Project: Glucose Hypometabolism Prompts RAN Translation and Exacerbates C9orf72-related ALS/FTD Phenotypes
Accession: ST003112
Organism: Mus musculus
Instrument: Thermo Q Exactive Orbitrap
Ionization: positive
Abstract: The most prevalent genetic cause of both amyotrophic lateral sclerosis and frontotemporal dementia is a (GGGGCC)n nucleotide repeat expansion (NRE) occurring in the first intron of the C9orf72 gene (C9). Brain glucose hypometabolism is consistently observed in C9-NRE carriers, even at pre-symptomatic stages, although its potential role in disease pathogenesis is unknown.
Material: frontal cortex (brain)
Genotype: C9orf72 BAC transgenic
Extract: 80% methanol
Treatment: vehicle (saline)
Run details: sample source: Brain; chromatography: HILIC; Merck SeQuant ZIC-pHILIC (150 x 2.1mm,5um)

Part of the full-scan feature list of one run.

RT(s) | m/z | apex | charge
377 | 217.104 | 3.5e4 | -
377 | 97.039 | 3.4e4 | -
377 | 393.032 | 3.0e4 | -
377 | 392.095 | 2.8e4 | -
377 | 133.076 | 2.0e4 | -
378 | 122.060 | 3.6e4 | -
378 | 187.180 | 2.9e4 | -
378 | 117.110 | 2.8e4 | -
378 | 355.002 | 2.6e4 | -
378 | 159.099 | 2.4e4 | -
378 | 235.013 | 2.2e4 | -
378 | 373.320 | 1.9e4 | -
379 | 139.097 | 9.4e4 | -
379 | 339.029 | 7.8e4 | -
379 | 134.060 | 3.0e4 | -
379 | 161.117 | 2.2e4 | -
379 | 106.065 | 2.2e4 | -
380 | 178.085 | 5.9e4 | -
380 | 186.091 | 4.7e4 | -
380 | 230.230 | 3.0e4 | -
380 | 364.135 | 2.7e4 | -
380 | 240.133 | 2.3e4 | -
380 | 129.146 | 2.3e4 | -
380 | 213.112 | 1.9e4 | -
380 | 186.054 | 1.9e4 | -
382 | 122.096 | 2.9e5 | 1
382 | 225.082 | 7.8e4 | -
382 | 202.991 | 7.0e4 | -
382 | 327.007 | 2.2e4 | -
383 | 121.072 | 2.7e5 | -
383 | 165.102 | 8.2e4 | -
383 | 120.055 | 5.9e4 | -
383 | 247.096 | 4.4e4 | -
383 | 181.039 | 2.4e4 | -
384 | 200.033 | 2.6e5 | 1
384 | 112.050 | 1.8e5 | -
384 | 203.062 | 8.9e4 | 1
384 | 244.088 | 5.8e4 | -
384 | 219.039 | 5.7e4 | -
384 | 286.150 | 4.5e4 | -
384 | 185.107 | 4.4e4 | -
384 | 131.117 | 2.5e4 | -
384 | 127.061 | 2.4e4 | -
386 | 202.154 | 2.1e5 | 1
386 | 241.060 | 1.7e5 | 1
386 | 184.056 | 1.1e5 | -
386 | 228.097 | 8.0e4 | -
386 | 149.107 | 6.3e4 | -
386 | 260.066 | 4.5e4 | -
386 | 250.079 | 2.7e4 | -
386 | 224.000 | 2.2e4 | -
386 | 232.169 | 2.1e4 | -
388 | 322.909 | 4.8e4 | -
388 | 100.039 | 3.2e4 | -
388 | 225.032 | 2.9e4 | -
388 | 163.125 | 2.3e4 | -
388 | 86.023 | 1.9e4 | -
390 | 174.112 | 4.4e4 | -
391 | 83.063 | 2.9e4 | -
392 | 139.097 | 2.8e5 | -
392 | 211.126 | 2.2e4 | -
394 | 120.101 | 8.3e4 | -
394 | 244.111 | 5.6e4 | -
394 | 256.096 | 3.2e4 | -
394 | 173.078 | 3.0e4 | -
394 | 222.129 | 2.1e4 | -
395 | 243.169 | 3.3e5 | 1
395 | 197.136 | 2.5e5 | -
395 | 166.080 | 7.8e4 | -
395 | 189.123 | 7.2e4 | -
395 | 270.147 | 7.1e4 | -
395 | 117.102 | 5.4e4 | -
395 | 127.061 | 3.2e4 | -
395 | 286.035 | 3.0e4 | -
395 | 444.892 | 2.1e4 | -
395 | 290.268 | 2.0e4 | -
395 | 75.100 | 1.9e4 | -
396 | 210.049 | 3.7e5 | 1
396 | 302.123 | 1.4e5 | 1
396 | 401.249 | 9.7e4 | -
396 | 149.059 | 8.6e4 | -
396 | 167.083 | 7.7e4 | -
396 | 169.060 | 6.8e4 | -
396 | 131.049 | 6.2e4 | -
396 | 228.231 | 4.6e4 | -
396 | 245.149 | 3.9e4 | -
396 | 230.093 | 3.2e4 | -
396 | 237.086 | 3.1e4 | -
396 | 265.176 | 3.0e4 | -
396 | 368.038 | 3.0e4 | -
396 | 289.102 | 3.0e4 | -
396 | 194.084 | 3.0e4 | -
396 | 192.101 | 2.7e4 | -
396 | 156.101 | 2.5e4 | -
396 | 329.004 | 2.4e4 | -
396 | 172.075 | 2.3e4 | -
396 | 421.135 | 2.0e4 | -
398 | 118.065 | 1.9e5 | -
398 | 144.080 | 1.6e5 | 1
398 | 190.085 | 9.8e4 | -
398 | 103.054 | 7.3e4 | -
398 | 212.102 | 6.6e4 | -
398 | 292.052 | 5.2e4 | -
398 | 397.109 | 5.2e4 | -
398 | 327.061 | 3.9e4 | -
398 | 132.076 | 3.8e4 | -
398 | 109.076 | 3.7e4 | -
398 | 170.080 | 3.7e4 | -
398 | 180.044 | 3.5e4 | -
398 | 141.102 | 3.4e4 | -
398 | 161.107 | 3.3e4 | -
398 | 212.148 | 3.0e4 | -
398 | 162.008 | 2.9e4 | -
398 | 246.144 | 2.9e4 | -
398 | 158.081 | 2.8e4 | -
398 | 145.097 | 2.7e4 | -
398 | 264.053 | 2.5e4 | -
398 | 89.071 | 2.3e4 | -
398 | 175.118 | 2.1e4 | -
398 | 393.296 | 2.0e4 | -
399 | 85.028 | 1.1e5 | -
399 | 251.076 | 4.1e4 | -
399 | 610.181 | 3.9e4 | -
399 | 206.027 | 3.0e4 | -
399 | 172.097 | 2.9e4 | -
399 | 98.060 | 2.6e4 | -
399 | 107.049 | 2.4e4 | -
400 | 151.144 | 1.8e5 | -
400 | 115.123 | 4.1e4 | -
400 | 414.233 | 3.4e4 | -
400 | 311.084 | 3.3e4 | -
400 | 247.003 | 2.6e4 | -
401 | 134.081 | 4.9e4 | -
401 | 185.091 | 3.2e4 | -
403 | 128.953 | 1.8e5 | -
403 | 176.106 | 1.1e5 | -
403 | 100.112 | 8.5e4 | -
403 | 164.070 | 3.3e4 | -
404 | 102.091 | 1.4e5 | -
405 | 145.049 | 3.5e5 | -
405 | 85.028 | 3.5e5 | -
405 | 155.117 | 9.0e4 | -
405 | 115.050 | 2.4e4 | -
406 | 226.104 | 3.4e5 | -
406 | 174.148 | 5.5e4 | -
406 | 185.114 | 2.8e4 | -
408 | 222.004 | 1.2e5 | -
408 | 181.162 | 1.1e5 | -
408 | 407.237 | 9.1e4 | -
408 | 134.106 | 8.4e4 | -
408 | 268.139 | 6.9e4 | -
408 | 154.086 | 6.0e4 | -
409 | 204.107 | 3.3e5 | -
409 | 132.107 | 2.1e5 | -
409 | 176.065 | 1.7e5 | -
409 | 106.086 | 1.1e5 | -
409 | 153.110 | 1.0e5 | -
409 | 132.095 | 7.5e4 | -
409 | 106.045 | 4.6e4 | -
409 | 258.067 | 4.5e4 | -
410 | 204.143 | 2.0e5 | -
410 | 132.096 | 1.8e5 | -
410 | 132.106 | 1.2e5 | -
410 | 124.075 | 6.1e4 | -
410 | 139.122 | 4.8e4 | -
412 | 127.072 | 1.6e5 | -
412 | 160.096 | 1.4e5 | -
412 | 112.075 | 6.7e4 | -
412 | 204.187 | 4.3e4 | -
413 | 193.154 | 6.0e4 | -
413 | 427.106 | 4.1e4 | -
413 | 115.122 | 2.1e4 | -
414 | 119.083 | 2.9e5 | -
414 | 321.201 | 2.2e5 | 1
414 | 186.112 | 1.1e5 | -
414 | 224.127 | 4.7e4 | -
414 | 131.081 | 4.5e4 | -
415 | 313.050 | 2.6e5 | -
415 | 102.091 | 1.8e5 | -
415 | 108.080 | 1.2e5 | -
415 | 354.077 | 7.6e4 | -
415 | 217.117 | 7.0e4 | -
415 | 206.991 | 6.1e4 | -
415 | 118.069 | 4.0e4 | -
415 | 166.054 | 2.4e4 | -
415 | 76.039 | 2.2e4 | -
416 | 191.048 | 1.5e5 | -
416 | 334.100 | 6.0e4 | -
416 | 124.039 | 5.1e4 | -
416 | 152.056 | 2.3e4 | -
416 | 216.160 | 2.3e4 | -
418 | 74.096 | 3.8e5 | -
418 | 140.068 | 3.5e5 | -
418 | 288.190 | 1.5e5 | -
418 | 386.165 | 1.1e5 | -
418 | 408.147 | 1.1e5 | -
418 | 104.107 | 8.9e4 | -
418 | 80.049 | 7.9e4 | -
418 | 120.055 | 6.0e4 | -
418 | 156.041 | 5.9e4 | -
418 | 449.057 | 5.6e4 | -
418 | 134.026 | 4.5e4 | -
418 | 156.101 | 2.6e4 | -
419 | 218.138 | 1.3e5 | -
419 | 137.038 | 1.0e5 | -
419 | 329.024 | 5.8e4 | -
419 | 209.091 | 4.9e4 | -
419 | 395.152 | 2.0e4 | -
420 | 118.091 | 3.6e5 | -
420 | 137.050 | 2.1e5 | -
420 | 177.136 | 1.2e5 | -
420 | 182.047 | 6.4e4 | -
420 | 89.071 | 4.9e4 | -
420 | 119.034 | 4.6e4 | -
420 | 556.139 | 4.0e4 | -
420 | 619.157 | 2.4e4 | -
421 | 166.097 | 1.1e5 | -
421 | 118.100 | 1.0e5 | -
421 | 307.121 | 7.2e4 | -
421 | 480.174 | 7.0e4 | -
421 | 118.074 | 5.6e4 | -
421 | 118.071 | 5.2e4 | -
421 | 196.096 | 5.0e4 | -
421 | 247.096 | 4.2e4 | -
421 | 187.180 | 2.1e4 | -
423 | 270.084 | 3.6e5 | -
423 | 502.156 | 1.6e5 | -
423 | 581.131 | 1.2e5 | -
423 | 255.144 | 1.2e5 | -
423 | 382.145 | 9.7e4 | -
423 | 154.072 | 6.6e4 | -
423 | 342.175 | 6.6e4 | -
423 | 461.208 | 6.5e4 | -
423 | 160.061 | 6.0e4 | -
423 | 635.133 | 5.6e4 | -
423 | 400.242 | 5.6e4 | -
423 | 849.208 | 5.2e4 | -
423 | 603.112 | 5.2e4 | -
423 | 175.107 | 4.1e4 | -
423 | 567.134 | 2.6e4 | -
423 | 427.075 | 2.3e4 | -
424 | 510.179 | 3.3e5 | 1
424 | 202.107 | 1.7e5 | -
424 | 373.060 | 1.2e5 | -
424 | 292.066 | 1.2e5 | -
424 | 408.081 | 1.0e5 | -
424 | 167.081 | 7.0e4 | -
424 | 250.050 | 6.8e4 | -
424 | 311.126 | 5.5e4 | -
424 | 395.042 | 5.5e4 | -
424 | 663.122 | 5.4e4 | -
424 | 398.165 | 5.3e4 | -
424 | 392.103 | 5.0e4 | -
424 | 265.153 | 4.7e4 | -
424 | 641.140 | 4.6e4 | -
424 | 110.034 | 3.9e4 | -
424 | 536.182 | 3.0e4 | -
425 | 137.040 | 3.6e5 | -
425 | 372.150 | 2.1e5 | 1
425 | 258.073 | 1.2e5 | -
425 | 184.096 | 6.5e4 | -
425 | 136.021 | 3.7e4 | -
425 | 230.230 | 3.4e4 | -
425 | 72.766 | 3.1e4 | -
426 | 79.029 | 1.5e5 | -
426 | 269.099 | 1.1e5 | -
426 | 324.090 | 4.6e4 | -
426 | 453.186 | 3.7e4 | -
426 | 314.144 | 3.5e4 | -
426 | 313.093 | 2.9e4 | -
428 | 443.150 | 9.6e4 | -
428 | 278.170 | 7.5e4 | -
428 | 131.081 | 5.8e4 | -
428 | 439.192 | 5.3e4 | -
428 | 288.227 | 4.0e4 | -
428 | 265.176 | 3.9e4 | -
428 | 201.159 | 3.6e4 | -
428 | 216.160 | 3.4e4 | -
428 | 264.080 | 2.8e4 | -
429 | 212.127 | 3.8e5 | 1
429 | 116.070 | 3.7e5 | -
429 | 423.133 | 1.8e5 | -
429 | 186.123 | 1.1e5 | -
429 | 166.107 | 1.0e5 | -
429 | 227.138 | 8.4e4 | -
429 | 230.139 | 4.9e4 | -
429 | 169.097 | 4.7e4 | -
429 | 123.091 | 4.4e4 | -
429 | 162.066 | 3.3e4 | -
429 | 169.060 | 2.5e4 | -
430 | 133.071 | 2.2e5 | -
430 | 203.102 | 1.9e5 | -
430 | 225.083 | 7.2e4 | -
430 | 171.027 | 5.9e4 | -
430 | 164.091 | 4.6e4 | -
430 | 131.117 | 3.5e4 | -
430 | 314.054 | 3.1e4 | -
430 | 284.098 | 2.6e4 | -
431 | 261.154 | 4.4e4 | -
431 | 252.108 | 3.9e4 | -
431 | 162.148 | 3.8e4 | -
431 | 441.269 | 2.2e4 | -
431 | 397.032 | 2.0e4 | -
433 | 176.128 | 1.7e5 | 1
433 | 176.065 | 3.2e4 | -
433 | 684.199 | 2.2e4 | -
433 | 195.112 | 2.0e4 | -
434 | 212.103 | 3.6e4 | -
434 | 208.127 | 2.0e4 | -
435 | 145.049 | 3.0e5 | 1
435 | 730.164 | 1.0e5 | 1
435 | 144.065 | 8.7e4 | -
435 | 172.096 | 3.2e4 | -
435 | 282.075 | 3.0e4 | -
435 | 207.080 | 2.5e4 | -
435 | 83.062 | 2.5e4 | -
435 | 244.066 | 2.2e4 | -
435 | 115.063 | 2.2e4 | -
435 | 85.039 | 2.1e4 | -
435 | 752.144 | 2.0e4 | -
436 | 206.039 | 2.0e5 | -
436 | 127.086 | 1.5e5 | -
436 | 84.044 | 1.3e5 | -
436 | 114.127 | 9.8e4 | -
436 | 163.073 | 7.6e4 | -
436 | 178.086 | 7.4e4 | -
436 | 115.123 | 2.9e4 | -
436 | 139.122 | 2.4e4 | -
436 | 187.057 | 2.2e4 | -
436 | 222.013 | 2.1e4 | -
438 | 196.107 | 2.4e5 | 1
438 | 162.070 | 1.0e5 | -
438 | 176.091 | 3.4e4 | -
438 | 348.169 | 3.1e4 | -
438 | 100.050 | 2.7e4 | -
438 | 189.123 | 2.3e4 | -
438 | 266.048 | 2.0e4 | -
439 | 162.068 | 1.4e5 | -
439 | 135.091 | 9.5e4 | -
439 | 130.122 | 7.5e4 | -
439 | 208.990 | 4.5e4 | -
439 | 275.159 | 4.2e4 | -
439 | 185.064 | 3.6e4 | -
439 | 165.065 | 2.2e4 | -
439 | 316.079 | 2.1e4 | -
439 | 256.164 | 2.1e4 | -
439 | 611.182 | 2.1e4 | -
439 | 164.070 | 1.9e4 | -
440 | 164.106 | 1.2e5 | -
440 | 194.102 | 8.2e4 | -
440 | 162.008 | 5.3e4 | -
440 | 217.096 | 4.6e4 | -
442 | 174.112 | 4.0e4 | -
442 | 127.061 | 2.9e4 | -
442 | 251.184 | 2.5e4 | -
443 | 100.039 | 2.8e4 | -
443 | 226.143 | 2.7e4 | -
443 | 164.006 | 2.4e4 | -
444 | 316.222 | 5.7e4 | -
444 | 120.065 | 5.6e4 | -
444 | 137.107 | 3.7e4 | -
444 | 246.157 | 3.2e4 | -
444 | 304.007 | 2.0e4 | -
445 | 98.060 | 2.0e4 | -
447 | 365.126 | 1.3e5 | 1
447 | 168.076 | 2.5e4 | -
447 | 170.081 | 2.4e4 | -
447 | 163.125 | 2.0e4 | -
448 | 90.091 | 2.5e5 | -
448 | 258.107 | 2.3e5 | 1
448 | 136.086 | 6.7e4 | -
448 | 142.063 | 4.6e4 | -
448 | 512.172 | 2.7e4 | -
448 | 199.118 | 2.7e4 | -
448 | 288.055 | 2.5e4 | -
448 | 246.144 | 2.4e4 | -
448 | 189.019 | 1.9e4 | -
449 | 126.066 | 1.2e5 | -
449 | 204.086 | 9.1e4 | -
449 | 222.096 | 7.0e4 | -
449 | 130.061 | 4.9e4 | -
449 | 348.076 | 4.3e4 | -
449 | 348.065 | 4.2e4 | -
449 | 89.071 | 2.7e4 | -
451 | 146.060 | 8.2e4 | -
451 | 159.091 | 5.2e4 | -
451 | 141.060 | 4.5e4 | -
451 | 118.065 | 4.2e4 | -
451 | 113.047 | 3.6e4 | -
451 | 153.076 | 3.4e4 | -
451 | 79.989 | 2.9e4 | -
451 | 132.080 | 2.2e4 | -
451 | 130.065 | 2.1e4 | -
451 | 205.086 | 2.0e4 | -
452 | 88.112 | 8.4e4 | -
452 | 249.060 | 7.9e4 | -
452 | 150.051 | 7.1e4 | -
452 | 204.133 | 5.2e4 | -
452 | 144.080 | 4.5e4 | -
453 | 158.081 | 1.6e5 | -
